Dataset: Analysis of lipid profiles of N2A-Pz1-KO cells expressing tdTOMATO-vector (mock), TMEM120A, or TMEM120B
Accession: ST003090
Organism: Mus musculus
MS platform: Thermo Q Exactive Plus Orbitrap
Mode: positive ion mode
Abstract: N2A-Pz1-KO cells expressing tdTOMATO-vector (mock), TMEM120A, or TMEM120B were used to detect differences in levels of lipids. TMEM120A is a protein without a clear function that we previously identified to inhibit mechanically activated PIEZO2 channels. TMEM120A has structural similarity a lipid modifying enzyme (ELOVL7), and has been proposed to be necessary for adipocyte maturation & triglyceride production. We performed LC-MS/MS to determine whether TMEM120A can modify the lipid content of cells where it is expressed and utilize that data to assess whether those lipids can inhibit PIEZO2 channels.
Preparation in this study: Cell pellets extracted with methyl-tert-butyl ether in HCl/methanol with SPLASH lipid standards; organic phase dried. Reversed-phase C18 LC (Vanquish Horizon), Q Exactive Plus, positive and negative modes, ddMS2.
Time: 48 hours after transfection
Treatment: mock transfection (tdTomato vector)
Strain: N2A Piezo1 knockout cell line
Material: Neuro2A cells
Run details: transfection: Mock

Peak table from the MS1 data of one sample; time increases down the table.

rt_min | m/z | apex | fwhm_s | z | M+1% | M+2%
7.82 | 617.179 | 8.0e4 | 11 | 1 | 24 | -
7.83 | 456.286 | 7.9e4 | 10 | 1 | 39 | -
7.84 | 470.302 | 7.9e4 | 11 | 1 | 29 | -
7.85 | 305.232 | 1.4e5 | 34 | - | - | -
7.85 | 369.182 | 8.0e4 | 10 | - | - | -
7.86 | 310.201 | 2.4e5 | 25 | - | - | -
7.88 | 330.263 | 1.8e5 | 13 | - | - | -
7.88 | 335.218 | 1.0e5 | 12 | - | - | -
7.89 | 330.169 | 9.6e4 | 26 | 1 | 26 | -
7.89 | 313.237 | 7.8e4 | 13 | - | - | -
7.91 | 332.119 | 1.2e5 | 12 | - | - | -
7.91 | 360.327 | 1.2e5 | 32 | - | - | -
7.92 | 459.355 | 8.7e4 | 10 | - | - | -
7.93 | 437.373 | 2.0e5 | 12 | - | - | -
7.93 | 429.201 | 1.8e5 | 11 | 1 | 15 | -
7.94 | 349.059 | 1.7e5 | 11 | - | - | -
7.95 | 372.135 | 8.3e4 | 12 | - | - | -
7.95 | 414.182 | 6.3e5 | 12 | 1 | 27 | -
7.95 | 428.198 | 6.2e5 | 11 | - | - | -
7.95 | 344.104 | 1.4e5 | 11 | 1 | 23 | -
7.95 | 370.258 | 8.7e4 | 19 | 1 | 27 | -
7.96 | 490.920 | 7.6e4 | 21 | - | - | -
7.97 | 302.138 | 4.6e5 | 26 | - | - | -
7.97 | 455.870 | 1.4e5 | 20 | - | - | -
7.98 | 431.891 | 3.1e5 | 20 | - | - | -
7.98 | 429.894 | 1.9e5 | 21 | - | - | -
7.98 | 450.255 | 9.7e4 | 20 | 1 | 28 | -
7.98 | 451.876 | 8.2e4 | 23 | - | - | -
7.99 | 436.878 | 2.6e5 | 21 | - | - | -
8.00 | 307.093 | 4.4e5 | 27 | 1 | 24 | -
8.00 | 458.860 | 1.5e5 | 21 | - | - | -
8.00 | 453.905 | 1.4e5 | 20 | - | - | -
8.00 | 446.920 | 8.6e4 | 19 | - | - | -
8.01 | 414.320 | 2.0e5 | 15 | 1 | 28 | -
8.01 | 303.141 | 1.0e5 | 24 | - | - | -
8.01 | 470.840 | 9.0e4 | 21 | - | - | -
8.03 | 456.863 | 5.6e5 | 23 | - | - | -
8.03 | 500.261 | 1.7e5 | 20 | - | - | -
8.04 | 451.908 | 5.0e5 | 21 | - | - | -
8.04 | 331.187 | 2.2e5 | 11 | - | - | -
8.04 | 466.292 | 1.5e5 | 17 | 1 | 26 | -
8.05 | 542.308 | 1.1e5 | 25 | - | - | -
8.06 | 473.948 | 1.8e5 | 23 | - | - | -
8.06 | 468.843 | 1.1e5 | 21 | - | - | -
8.07 | 475.945 | 3.3e5 | 25 | - | - | -
8.07 | 349.134 | 7.8e4 | 21 | 1 | 29 | -
8.08 | 436.239 | 9.5e4 | 20 | 1 | 34 | -
8.08 | 374.195 | 1.8e5 | 21 | - | - | -
8.08 | 453.872 | 1.7e5 | 23 | - | - | -
8.09 | 448.917 | 1.5e5 | 22 | - | - | -
8.10 | 477.942 | 2.6e5 | 24 | - | - | -
8.10 | 417.246 | 2.4e5 | 19 | - | - | -
8.10 | 479.939 | 1.2e5 | 23 | - | - | -
8.10 | 338.289 | 9.7e4 | 22 | - | - | -
8.10 | 436.378 | 8.1e4 | 8 | 1 | 35 | -
8.11 | 441.333 | 5.1e5 | 11 | 1 | 34 | -
8.11 | 381.109 | 1.8e5 | 19 | 1 | 22 | -
8.12 | 389.214 | 4.1e5 | 20 | - | - | -
8.12 | 401.206 | 8.4e4 | 22 | - | - | -
8.13 | 432.264 | 2.7e5 | 19 | 1 | 11 | -
8.13 | 707.281 | 2.2e5 | 15 | - | - | -
8.14 | 311.257 | 1.2e5 | 26 | 1 | 23 | -
8.14 | 362.187 | 1.7e5 | 18 | 1 | 17 | -
8.14 | 318.300 | 1.4e5 | 22 | - | - | -
8.16 | 446.280 | 1.7e5 | 20 | - | - | -
8.16 | 708.285 | 1.1e5 | 13 | - | - | -
8.16 | 367.142 | 1.1e5 | 18 | - | - | -
8.17 | 553.276 | 1.2e5 | 12 | - | - | -
8.17 | 460.293 | 9.4e4 | 10 | - | - | -
8.17 | 352.169 | 7.5e4 | 10 | - | - | -
8.19 | 372.310 | 6.6e5 | 12 | 1 | 25 | -
8.20 | 329.315 | 9.3e4 | 11 | 1 | 22 | -
8.21 | 310.234 | 2.7e5 | 11 | 1 | 21 | -
8.21 | 518.248 | 9.2e4 | 17 | 1 | 34 | -
8.22 | 330.209 | 2.2e5 | 13 | - | - | -
8.22 | 350.172 | 2.1e5 | 11 | 1 | 16 | -
8.24 | 335.164 | 1.1e5 | 15 | 1 | 18 | -
8.24 | 302.180 | 7.6e4 | 16 | - | - | -
8.24 | 304.248 | 7.2e4 | 15 | - | - | -
8.25 | 357.146 | 1.1e5 | 11 | - | - | -
8.26 | 501.407 | 7.2e4 | 16 | - | - | -
8.29 | 301.177 | 3.7e5 | 14 | - | - | -
8.29 | 436.399 | 1.1e5 | 18 | - | - | -
8.29 | 380.336 | 9.1e4 | 17 | - | - | -
8.30 | 357.260 | 2.0e5 | 18 | - | - | -
8.30 | 528.410 | 9.0e4 | 13 | - | - | -
8.31 | 378.357 | 5.5e5 | 16 | 1 | 27 | -
8.31 | 335.278 | 4.3e5 | 18 | - | - | -
8.31 | 402.393 | 8.6e4 | 8 | - | - | -
8.32 | 361.272 | 4.9e5 | 10 | - | - | -
8.33 | 353.308 | 2.2e5 | 15 | - | - | -
8.33 | 336.310 | 2.2e5 | 16 | - | - | -
8.33 | 364.341 | 1.0e5 | 18 | 1 | 27 | -
8.34 | 422.383 | 1.6e5 | 16 | - | - | -
8.34 | 484.383 | 1.3e5 | 9 | 1 | 42 | -
8.34 | 483.271 | 1.1e5 | 13 | - | - | -
8.34 | 664.462 | 7.8e4 | 13 | - | - | -
8.35 | 362.276 | 1.9e5 | 8 | - | - | -
8.35 | 365.208 | 8.0e4 | 12 | - | - | -
8.36 | 392.372 | 2.4e5 | 13 | - | - | -
8.36 | 341.093 | 1.1e5 | 12 | - | - | -
8.37 | 302.268 | 6.4e5 | 20 | 1 | 22 | -
8.37 | 315.195 | 1.5e5 | 13 | - | - | -
8.38 | 368.291 | 2.6e5 | 15 | - | - | -
8.39 | 313.234 | 6.5e5 | 18 | 1 | 21 | -
8.39 | 725.349 | 4.3e5 | 13 | - | - | -
8.39 | 326.377 | 3.3e5 | 11 | 1 | 28 | -
8.39 | 440.357 | 2.6e5 | 9 | - | - | -
8.40 | 526.277 | 2.0e5 | 18 | - | - | -
8.40 | 630.191 | 1.3e5 | 5 | - | - | -
8.40 | 336.282 | 1.0e5 | 17 | - | - | -
8.40 | 380.300 | 7.2e4 | 9 | - | - | -
8.41 | 416.336 | 4.0e5 | 12 | 1 | 32 | -
8.41 | 421.231 | 2.9e5 | 11 | - | - | -
8.41 | 354.276 | 2.2e5 | 16 | - | - | -
8.41 | 324.250 | 2.1e5 | 16 | 1 | 29 | -
8.41 | 502.376 | 1.4e5 | 11 | - | - | -
8.41 | 673.448 | 1.3e5 | 12 | - | - | -
8.41 | 558.374 | 1.0e5 | 7 | 1 | 42 | -
8.42 | 597.302 | 2.3e5 | 16 | - | - | -
8.42 | 328.247 | 1.3e5 | 7 | - | - | -
8.42 | 475.283 | 1.2e5 | 9 | - | - | -
8.42 | 392.227 | 1.0e5 | 19 | - | - | -
8.43 | 726.352 | 2.3e5 | 10 | - | - | -
8.43 | 419.274 | 2.2e5 | 17 | - | - | -
8.43 | 579.292 | 1.7e5 | 16 | 1 | 32 | -
8.43 | 337.273 | 1.3e5 | 10 | - | - | -
8.43 | 620.435 | 1.3e5 | 11 | - | - | -
8.43 | 544.358 | 1.3e5 | 11 | - | - | -
8.43 | 414.263 | 8.5e4 | 12 | - | - | -
8.44 | 638.329 | 6.4e5 | 15 | 1 | 35 | 15
8.44 | 472.339 | 3.2e5 | 7 | 1 | 31 | -
8.44 | 367.266 | 2.9e5 | 18 | - | - | -
8.44 | 629.422 | 2.7e5 | 13 | 1 | 41 | -
8.44 | 381.282 | 1.6e5 | 18 | - | - | -
8.44 | 665.266 | 1.4e5 | 9 | - | - | -
8.44 | 400.247 | 9.5e4 | 15 | - | - | -
8.44 | 412.341 | 7.7e4 | 6 | - | - | -
8.44 | 627.291 | 7.6e4 | 6 | - | - | -
8.44 | 311.221 | 7.4e4 | 6 | - | - | -
8.45 | 385.209 | 4.5e5 | 16 | - | - | -
8.45 | 475.161 | 1.1e5 | 13 | - | - | -
8.46 | 643.284 | 3.6e5 | 18 | - | - | -
8.46 | 314.146 | 1.9e5 | 9 | - | - | -
8.46 | 400.180 | 1.8e5 | 18 | - | - | -
8.46 | 471.271 | 1.7e5 | 9 | 1 | 38 | -
8.46 | 371.326 | 1.7e5 | 11 | 1 | 33 | -
8.46 | 409.234 | 1.7e5 | 13 | - | - | -
8.46 | 436.316 | 1.3e5 | 13 | - | - | -
8.46 | 363.213 | 1.2e5 | 10 | - | - | -
8.46 | 358.201 | 1.1e5 | 8 | - | - | -
8.46 | 474.280 | 3.8e5 | 9 | - | - | -
8.46 | 444.307 | 1.9e5 | 8 | - | - | -
8.46 | 547.285 | 1.7e5 | 9 | - | - | -
8.47 | 522.282 | 4.8e5 | 18 | - | - | -
8.47 | 398.326 | 3.8e5 | 13 | 1 | 40 | -
8.47 | 465.206 | 3.4e5 | 16 | 1 | 31 | -
8.47 | 781.445 | 1.4e5 | 7 | - | - | -
8.47 | 576.409 | 1.3e5 | 14 | - | - | -
8.47 | 374.343 | 1.1e5 | 4 | - | - | -
8.47 | 476.357 | 1.0e5 | 12 | - | - | -
8.47 | 401.175 | 9.5e4 | 12 | - | - | -
8.47 | 446.310 | 9.1e4 | 16 | - | - | -
8.47 | 355.224 | 7.7e4 | 7 | - | - | -
8.48 | 420.294 | 6.0e5 | 16 | 1 | 26 | -
8.48 | 315.344 | 3.5e5 | 11 | - | - | -
8.48 | 396.331 | 3.3e5 | 9 | - | - | -
8.48 | 305.159 | 1.8e5 | 11 | - | - | -
8.48 | 303.231 | 7.2e4 | 20 | - | - | -
8.49 | 546.282 | 5.5e5 | 13 | - | - | -
8.49 | 405.185 | 2.4e5 | 13 | - | - | -
8.49 | 460.326 | 1.3e5 | 5 | - | - | -
8.49 | 453.260 | 1.1e5 | 11 | - | - | -
8.49 | 759.391 | 8.4e4 | 12 | - | - | -
8.49 | 361.003 | 8.0e4 | 12 | - | - | -
8.49 | 497.143 | 8.0e4 | 14 | - | - | -
8.49 | 391.223 | 7.9e4 | 12 | - | - | -
8.49 | 664.344 | 7.2e4 | 17 | - | - | -
8.50 | 381.255 | 2.1e5 | 12 | - | - | -
8.50 | 488.357 | 1.9e5 | 13 | - | - | -
8.50 | 360.289 | 1.8e5 | 9 | - | - | -
8.50 | 644.287 | 1.7e5 | 9 | - | - | -
8.50 | 335.124 | 1.6e5 | 9 | - | - | -
8.50 | 352.247 | 1.4e5 | 12 | - | - | -
8.50 | 523.285 | 1.2e5 | 13 | - | - | -
8.50 | 386.211 | 1.1e5 | 3 | - | - | -
8.51 | 380.278 | 6.5e5 | 19 | - | - | -
8.51 | 397.334 | 8.1e4 | 11 | - | - | -
8.52 | 661.354 | 2.9e5 | 11 | 1 | 39 | -
8.52 | 592.263 | 1.4e5 | 8 | - | - | -
8.52 | 810.555 | 9.3e4 | 11 | - | - | -
8.52 | 350.326 | 8.6e4 | 5 | - | - | -
8.53 | 324.216 | 3.6e5 | 18 | - | - | -
8.53 | 300.289 | 1.9e5 | 11 | - | - | -
8.53 | 374.305 | 1.3e5 | 17 | - | - | -
8.53 | 371.162 | 1.1e5 | 14 | - | - | -
8.53 | 450.260 | 1.8e5 | 9 | - | - | -
8.53 | 424.269 | 1.4e5 | 10 | - | - | -
8.53 | 334.331 | 7.8e4 | 21 | - | - | -
8.54 | 532.383 | 1.8e5 | 13 | - | - | -
